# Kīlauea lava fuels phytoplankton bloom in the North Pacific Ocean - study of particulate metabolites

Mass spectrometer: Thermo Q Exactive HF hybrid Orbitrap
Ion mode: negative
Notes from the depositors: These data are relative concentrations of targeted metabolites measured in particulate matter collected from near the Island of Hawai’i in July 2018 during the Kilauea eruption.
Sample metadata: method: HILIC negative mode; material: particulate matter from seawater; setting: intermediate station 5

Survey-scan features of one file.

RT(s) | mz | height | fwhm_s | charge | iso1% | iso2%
555 | 248.9734 | 5.6e7 | 470 | 1 | 2 | -
555 | 162.8385 | 1.9e6 | 6 | - | - | -
555 | 160.8413 | 1.9e6 | 5 | - | - | -
555 | 346.8722 | 1.1e6 | 10 | - | - | -
555 | 90.9702 | 8.2e5 | 6 | - | - | -
555 | 348.8699 | 7.6e5 | 10 | - | - | -
555 | 154.9465 | 3.9e5 | 4 | - | - | -
555 | 249.9702 | 3.6e5 | 4 | - | - | -
563 | 169.8333 | 5.6e5 | 23 | - | - | -
564 | 134.8936 | 1.4e6 | 48 | - | - | -
564 | 129.8920 | 1.2e6 | 5 | - | - | -
564 | 167.8360 | 4.6e5 | 25 | - | - | -
566 | 136.8907 | 5.7e5 | 37 | - | - | -
567 | 155.9103 | 1.6e6 | 10 | 1 | 14 | 84
567 | 96.9686 | 8.0e5 | 13 | - | - | -
567 | 132.8669 | 2.3e6 | 60 | - | - | -
567 | 176.8360 | 3.8e5 | 36 | 1 | 16 | -
569 | 129.8920 | 2.1e6 | 5 | - | - | -
571 | 134.8641 | 1.7e6 | 59 | - | - | -
571 | 244.0827 | 1.3e6 | 22 | - | - | -
571 | 136.8622 | 7.3e5 | 55 | - | - | -
573 | 129.8919 | 3.2e6 | 4 | - | - | -
574 | 174.8386 | 6.4e5 | 40 | 1 | 15 | -
574 | 230.9039 | 4.6e5 | 24 | - | - | -
578 | 172.8409 | 4.1e5 | 30 | - | - | -
581 | 133.8861 | 1.7e6 | 13 | - | - | -
584 | 92.9588 | 9.1e5 | 24 | - | - | -
584 | 225.8127 | 5.9e5 | 35 | - | - | -
584 | 206.8456 | 4.5e5 | 30 | - | - | -
584 | 94.9559 | 4.0e5 | 58 | - | - | -
584 | 188.8793 | 3.8e5 | 41 | - | - | -
584 | 204.8484 | 3.6e5 | 27 | - | - | -
588 | 312.9088 | 4.3e5 | 32 | 1 | 28 | -
589 | 133.8860 | 2.1e6 | 8 | - | - | -
589 | 92.9588 | 9.3e5 | 33 | - | - | -
589 | 320.7322 | 4.9e5 | 26 | 1 | 34 | 69
591 | 318.7351 | 3.7e5 | 20 | - | - | -
592 | 208.9343 | 1.6e6 | 73 | - | - | -
593 | 210.9314 | 7.5e5 | 69 | - | - | -
599 | 106.0400 | 5.9e5 | 15 | - | - | -
